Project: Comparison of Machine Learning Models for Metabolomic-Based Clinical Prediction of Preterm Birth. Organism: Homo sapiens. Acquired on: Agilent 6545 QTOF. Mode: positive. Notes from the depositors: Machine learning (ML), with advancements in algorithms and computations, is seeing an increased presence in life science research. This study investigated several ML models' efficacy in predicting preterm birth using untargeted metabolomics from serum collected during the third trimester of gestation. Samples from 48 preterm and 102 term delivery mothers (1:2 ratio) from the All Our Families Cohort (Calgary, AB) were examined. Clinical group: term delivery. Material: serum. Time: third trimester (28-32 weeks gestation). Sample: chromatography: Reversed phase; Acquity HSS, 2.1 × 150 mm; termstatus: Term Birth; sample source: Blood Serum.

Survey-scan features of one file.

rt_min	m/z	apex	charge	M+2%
9.78	717.448	6.7e2	2	-
9.78	497.270	5.9e2	-	-
9.78	406.271	1.0e3	-	-
9.78	236.222	7.6e2	-	-
9.78	341.207	6.5e2	-	-
9.79	219.195	1.8e3	-	-
9.79	314.340	6.6e2	-	-
9.80	553.871	2.4e3	2	-
9.80	264.252	7.0e2	-	-
9.80	535.367	5.7e2	-	-
9.80	327.212	7.4e2	-	-
9.80	325.176	5.6e2	-	-
9.81	411.270	4.1e3	1	-
9.81	273.109	2.7e3	1	-
9.82	511.249	2.6e3	1	-
9.82	454.291	1.5e3	1	-
9.82	495.254	8.0e2	-	-
9.82	485.962	7.5e2	-	-
9.82	384.259	6.3e2	-	-
9.82	528.408	1.0e3	-	-
9.82	363.176	7.6e2	-	-
9.83	557.352	1.3e3	-	-
9.83	347.160	1.1e3	-	-
9.84	202.590	1.2e3	-	-
9.84	695.435	1.2e3	1	-
9.84	523.848	7.7e2	-	-
9.84	486.297	6.5e2	-	-
9.84	179.588	6.2e2	-	-
9.84	223.103	5.8e2	-	-
9.84	437.192	3.4e3	1	-
9.84	396.252	7.5e2	-	-
9.85	531.858	2.8e3	2	-
9.85	391.162	2.3e3	1	-
9.85	471.287	1.4e3	3	-
9.86	762.555	9.9e2	-	-
9.86	392.771	8.3e2	-	-
9.86	695.937	7.7e2	2	-
9.86	311.197	1.9e3	1	-
9.86	125.986	1.8e3	-	-
9.86	372.345	1.6e3	1	-
9.86	315.230	8.9e2	-	-
9.86	295.166	8.2e2	-	-
9.86	263.197	7.0e2	-	-
9.86	549.336	6.9e2	-	-
9.87	456.611	1.0e3	3	-
9.87	379.207	8.4e2	-	-
9.87	68.993	6.0e2	-	-
9.88	673.422	1.8e3	2	-
9.89	297.146	8.4e2	2	-
9.89	508.337	8.2e2	-	-
9.89	147.030	6.2e2	-	-
9.89	671.446	5.8e2	-	-
9.90	381.223	9.4e2	-	-
9.90	240.098	6.0e2	-	-
9.91	580.290	6.2e2	-	-
9.91	434.224	2.0e3	1	-
9.91	670.944	7.5e2	-	-
9.91	515.312	7.1e2	-	-
9.92	501.332	1.5e3	2	-
9.92	674.425	5.7e2	-	-
9.92	534.994	6.7e2	-	-
9.93	510.346	1.8e3	2	-
9.93	365.192	6.6e2	-	-
9.94	317.207	7.1e2	-	-
9.94	373.738	6.4e2	-	-
9.95	648.931	1.1e3	-	-
9.95	111.020	5.6e2	-	-
9.96	509.845	3.3e3	-	-
9.96	315.193	6.7e2	-	-
9.97	651.409	3.1e3	2	-
9.97	310.156	2.2e3	1	34
9.97	373.236	1.7e3	-	-
9.97	649.433	1.0e3	-	-
9.97	292.654	8.6e2	-	-
9.97	546.353	3.1e3	1	-
9.97	568.334	9.9e2	1	-
9.97	215.107	8.3e2	-	-
9.97	322.237	6.0e2	-	-
9.97	280.190	5.8e2	-	-
9.98	299.160	1.8e3	1	-
9.98	332.220	6.7e2	-	-
9.98	206.101	6.6e2	-	-
9.98	484.382	6.3e2	-	-
9.98	185.588	1.5e3	2	-
9.98	718.529	1.2e3	-	-
9.98	161.096	8.8e2	-	-
9.98	441.935	8.2e2	-	-
9.98	194.593	7.6e2	-	-
9.99	370.257	3.8e3	1	-
9.99	570.354	1.1e3	1	-
9.99	249.182	7.5e2	-	-
9.99	201.975	6.8e2	-	-
9.99	393.158	6.8e2	-	-
9.99	209.117	6.2e2	-	-
9.99	519.984	9.7e2	-	-
9.99	142.976	8.6e2	-	-
10.00	534.660	8.8e2	-	-
10.00	626.918	1.7e3	1	-
10.00	479.319	1.5e3	2	-
10.00	423.197	1.2e3	1	-
10.00	101.950	1.0e3	-	-
10.02	487.832	3.9e3	2	-
10.02	186.185	7.8e2	-	-
10.02	629.898	2.9e3	2	-
10.02	437.211	1.2e3	1	-
10.03	331.187	2.4e3	1	-
10.03	246.623	2.0e3	2	-
10.03	627.419	1.1e3	-	-
10.03	269.208	7.5e2	-	-
10.04	476.273	3.7e3	1	-
10.04	539.317	3.7e3	-	-
10.04	491.312	1.8e3	-	-
10.04	495.292	1.5e3	1	-
10.05	157.084	8.2e2	-	-
10.05	618.405	6.0e2	-	-
10.05	84.960	9.9e2	-	-
10.05	503.657	5.7e2	-	-
10.06	505.309	1.2e3	3	-
10.06	429.141	8.8e2	-	-
10.06	437.192	6.7e2	-	-
10.06	504.309	6.0e2	-	-
10.07	465.819	3.2e3	2	-
10.07	327.192	2.0e3	-	-
10.07	329.207	1.8e3	1	-
10.07	674.503	1.3e3	-	-
10.07	523.249	9.1e2	-	-
10.08	604.905	2.1e3	2	-
10.08	467.259	3.5e3	1	-
10.08	140.068	2.0e3	-	-
10.08	279.194	5.8e2	-	-
10.09	457.306	1.3e3	2	-
10.09	276.633	1.0e3	-	-
10.10	604.300	6.5e2	-	-
10.10	524.298	2.3e3	2	-
10.10	298.144	1.5e3	2	-
10.10	534.292	1.2e3	1	25
10.10	808.474	8.3e2	2	-
10.10	313.670	7.7e2	-	-
10.10	595.255	7.3e2	-	-
10.10	746.469	6.2e2	2	-
10.11	762.977	2.2e3	2	-
10.11	962.590	1.1e3	1	-
10.11	596.390	8.3e2	-	-
10.11	799.979	7.8e2	2	-
10.12	913.605	2.6e3	1	13
10.12	580.290	1.8e3	1	-
10.12	522.795	1.1e3	2	-
10.12	296.145	1.0e3	2	-
10.12	295.642	1.0e3	-	-
10.12	280.170	7.1e2	-	-
10.12	269.643	6.1e2	-	-
10.12	297.146	3.1e3	2	-
10.12	957.630	8.4e2	1	-
10.13	526.301	1.1e3	2	-
10.13	796.971	6.9e2	2	-
10.13	598.268	5.8e2	-	-
10.14	540.318	2.3e3	2	-
10.14	790.994	1.4e3	2	-
10.14	597.279	9.3e2	-	-
10.14	405.732	7.4e2	-	-
10.15	290.156	1.0e3	-	-
10.15	574.378	9.6e2	2	-
10.15	724.458	9.5e2	2	-
10.15	299.160	5.8e2	-	-
10.15	603.297	2.4e3	-	-
10.15	221.117	5.7e2	-	-
10.16	583.393	1.5e3	-	-
10.16	445.311	1.4e3	-	-
10.16	618.245	8.1e2	1	-
10.17	292.654	2.6e3	2	-
10.17	298.176	2.6e3	1	-
10.17	267.171	2.2e3	-	-
10.17	309.181	3.4e3	1	-
10.17	98.984	9.8e2	-	-
10.17	490.969	8.7e2	-	-
10.17	312.228	8.2e2	-	-
10.19	869.579	2.7e3	1	13
10.19	140.068	2.2e3	-	-
10.19	586.373	1.5e3	-	-
10.19	511.286	5.8e2	-	-
10.19	582.892	2.6e3	1	-
10.19	476.292	1.1e3	-	-
10.19	864.623	5.7e2	1	-
10.20	605.326	7.8e2	-	-
10.20	443.806	2.7e3	-	-
10.20	490.634	1.2e3	-	-
10.21	585.872	3.9e3	-	-
10.21	365.192	2.2e3	1	-
10.21	630.476	1.1e3	1	-
10.22	702.443	1.4e3	-	-
10.22	435.293	1.2e3	-	-
10.22	377.192	7.9e2	-	-
10.22	552.869	7.3e2	-	-
10.22	313.213	5.8e2	-	-
10.23	699.965	7.3e2	2	-
10.23	525.265	5.8e2	-	-
10.24	544.336	3.4e3	1	-
10.24	343.223	2.2e3	1	-
10.24	280.654	2.0e3	2	-
10.24	561.381	1.9e3	-	-
10.24	447.286	1.4e3	-	-
10.24	702.944	1.1e3	2	-
10.25	319.223	2.0e3	1	-
10.25	552.364	1.4e3	-	-
10.25	444.307	1.3e3	2	-
10.26	475.958	1.3e3	-	-
10.26	560.879	3.0e3	-	-
10.26	564.360	1.8e3	-	-
10.26	554.007	7.7e2	-	-
10.26	443.182	6.1e2	-	-
10.28	101.950	1.0e3	-	-
10.28	474.306	6.9e2	-	-
10.28	678.453	7.7e2	2	-
10.28	140.951	7.4e2	-	-
10.29	243.134	7.6e2	-	-
10.29	561.882	7.0e2	-	-
10.30	287.197	1.1e3	-	-
10.30	204.138	2.0e3	-	-
10.30	461.283	1.5e3	3	-
10.30	511.286	6.3e2	-	-
10.31	680.430	2.3e3	2	-
10.31	421.793	2.2e3	2	-
10.31	677.952	1.0e3	-	-
10.31	820.596	7.8e2	1	-
10.31	542.346	2.0e3	-	-
10.31	530.352	1.4e3	-	-
10.31	539.332	8.8e2	-	-
10.31	203.599	6.3e2	-	-
10.32	825.553	4.2e3	1	8
10.32	372.272	1.2e3	-	-
10.32	413.279	8.5e2	2	-
10.32	157.083	8.1e2	-	-
10.32	293.207	7.3e2	-	-
10.33	538.866	3.7e3	1	-
10.33	446.608	8.2e2	3	-
10.34	665.442	1.0e3	1	-
10.34	530.855	9.0e2	-	-
10.34	539.367	2.0e3	2	-
10.35	425.274	1.1e3	-	-
10.35	259.631	8.7e2	2	-
10.35	502.288	1.4e3	1	-
10.36	658.417	3.7e3	-	-
10.36	655.939	1.5e3	2	-
10.36	524.991	8.4e2	-	-
10.36	124.964	7.8e2	-	-
10.36	235.168	4.3e3	1	-
10.36	621.416	1.7e3	1	-
10.36	178.088	7.6e2	2	-
10.37	586.450	8.3e2	1	-
10.37	539.667	8.0e2	-	-
10.37	460.278	5.8e2	-	-
10.37	658.919	2.3e3	-	-
10.37	438.296	1.8e3	1	-
10.37	84.960	9.4e2	-	-
10.38	577.392	2.7e3	1	-
10.38	399.173	1.2e3	-	-
10.38	249.184	1.1e3	-	-
10.38	224.093	6.7e2	-	-
10.38	393.156	5.8e2	-	-
10.39	194.593	3.6e3	2	-
10.39	354.262	9.6e2	-	-
10.39	333.166	5.8e2	-	-
10.39	416.164	7.2e2	-	-
10.39	572.435	6.7e2	-	-
10.40	402.759	1.8e3	-	-
10.40	659.420	9.8e2	-	-
10.40	520.835	5.8e2	-	-
10.41	285.152	2.7e3	2	-
10.41	528.408	1.1e3	-	-
10.41	524.657	9.6e2	-	-
10.41	365.134	7.4e2	-	-
10.41	587.270	5.7e2	-	-
10.41	513.340	2.1e3	1	-
10.41	569.299	1.5e3	1	-
10.41	575.315	1.0e3	1	-
10.41	517.856	7.8e2	-	-
10.41	399.779	7.6e2	-	-
10.41	294.139	6.7e2	-	-
10.42	263.197	7.9e2	-	-
10.42	516.853	3.9e3	2	-
10.43	484.382	1.2e3	-	-
10.43	513.244	1.0e3	-	-
10.44	636.905	3.2e3	1	-
10.44	140.068	1.8e3	-	-
10.44	290.638	1.0e3	2	-
10.44	288.640	6.2e2	-	-
10.44	402.258	4.2e3	1	-
10.44	104.106	2.3e3	-	-
10.44	508.337	1.7e3	2	-
10.44	550.315	7.0e2	2	-
10.44	523.005	6.2e2	-	-
10.45	289.640	2.5e3	2	-
10.45	336.309	1.2e3	-	-
10.45	776.570	9.2e2	1	-
10.45	623.298	9.2e2	-	-
10.45	612.322	8.8e2	-	-
10.45	629.312	7.6e2	1	-
10.45	606.306	7.5e2	-	-
10.45	308.278	6.2e2	-	-
10.45	637.407	1.3e3	-	-
10.45	440.356	1.2e3	-	-
10.46	291.252	5.8e2	-	-
10.46	633.926	1.8e3	2	-
10.46	451.228	1.6e3	1	-
10.46	533.147	1.4e3	-	-
10.46	396.330	8.4e2	-	-
10.46	502.325	6.2e2	1	-
10.47	480.343	1.8e3	-	-
10.47	335.277	6.0e2	-	-
10.47	545.377	1.1e3	-	-
10.48	482.359	2.2e3	1	-
10.49	327.249	1.2e3	-	-
10.49	352.304	7.9e2	-	-
10.49	508.664	6.0e2	-	-
10.49	504.349	2.8e3	1	-
10.49	418.740	1.5e3	2	-
10.49	320.058	5.7e2	-	-
10.50	476.320	4.3e3	1	-
10.50	459.294	3.9e3	1	-
10.50	57.070	1.9e3	-	-
10.50	367.147	1.6e3	1	-
10.50	503.257	9.1e2	-	-
10.50	497.242	8.8e2	-	-
10.50	570.375	7.7e2	-	-
10.50	753.979	5.8e2	-	-
10.51	277.179	3.4e3	1	-
10.51	203.106	3.1e3	1	-
10.51	259.063	1.4e3	-	-
10.51	300.089	1.3e3	-	-
10.51	249.124	1.3e3	2	-
10.51	361.130	1.2e3	-	-
10.51	175.111	9.5e2	-	-
10.51	165.054	7.6e2	-	-
10.51	316.666	6.7e2	-	-
10.51	199.093	3.0e3	2	-
10.51	331.223	1.3e3	-	-
10.51	318.062	1.3e3	-	-
10.51	509.981	1.2e3	3	-
10.51	178.580	1.1e3	2	-
10.51	296.153	9.9e2	2	-
10.51	971.646	9.6e2	1	-
10.52	611.913	2.3e3	-	-
10.53	495.341	2.0e3	-	-
10.53	486.326	1.3e3	2	-
10.53	731.965	8.5e2	-	-
10.54	612.414	1.5e3	-	-
10.54	547.380	3.1e3	-	-
10.54	625.396	7.3e2	-	-
10.55	603.399	8.0e2	2	-
10.55	494.840	3.9e3	1	-
10.56	313.212	7.9e2	-	-
10.56	495.306	1.4e3	-	-
10.56	493.654	6.9e2	-	-
10.57	283.223	1.2e3	-	-
10.57	573.355	5.8e2	-	-
10.57	380.244	1.3e3	-	-
10.58	495.640	1.1e3	-	-
10.58	731.464	9.6e2	-	-
10.58	581.382	9.2e2	-	-
10.58	303.230	6.5e2	-	-
10.58	612.916	6.4e2	-	-
10.59	380.746	6.1e2	-	-
10.60	732.544	8.4e2	1	-
10.60	315.228	5.9e2	-	-
10.61	480.965	1.1e3	-	-
10.61	537.338	9.2e2	1	-
10.62	493.311	1.2e3	1	-
10.62	589.900	3.0e3	1	-
10.62	480.631	1.3e3	-	-
10.62	581.892	6.0e2	-	-
10.63	472.827	3.4e3	1	-
10.63	928.623	5.9e2	-	-
10.63	706.973	5.7e2	-	-
10.63	449.285	1.0e3	-	-
10.63	317.207	7.0e2	-	-
10.64	399.197	1.2e3	1	-
10.64	361.233	1.1e3	-	-
10.64	709.952	1.0e3	2	-
10.64	405.259	9.7e2	-	-
10.64	558.679	6.4e2	3	-
10.65	236.164	2.5e3	1	-
10.65	707.474	6.7e2	-	-
10.65	464.817	5.9e2	2	-
10.66	590.401	1.7e3	-	-
10.66	927.620	1.4e3	-	-
10.66	444.306	9.7e2	-	-
10.66	399.249	3.4e3	1	-
10.66	473.328	1.8e3	-	-
10.66	478.978	6.6e2	-	-
10.66	296.153	6.1e2	-	-
10.67	178.580	3.4e3	2	-
10.67	262.143	2.0e3	1	-
10.67	464.312	1.8e3	-	-
10.67	709.451	1.6e3	-	-
10.67	199.093	1.5e3	2	-
10.67	161.096	8.1e2	-	-
10.68	69.994	3.0e3	-	-
10.70	479.313	5.7e2	-	-
10.70	142.976	8.3e2	-	-
10.70	568.889	6.6e2	-	-
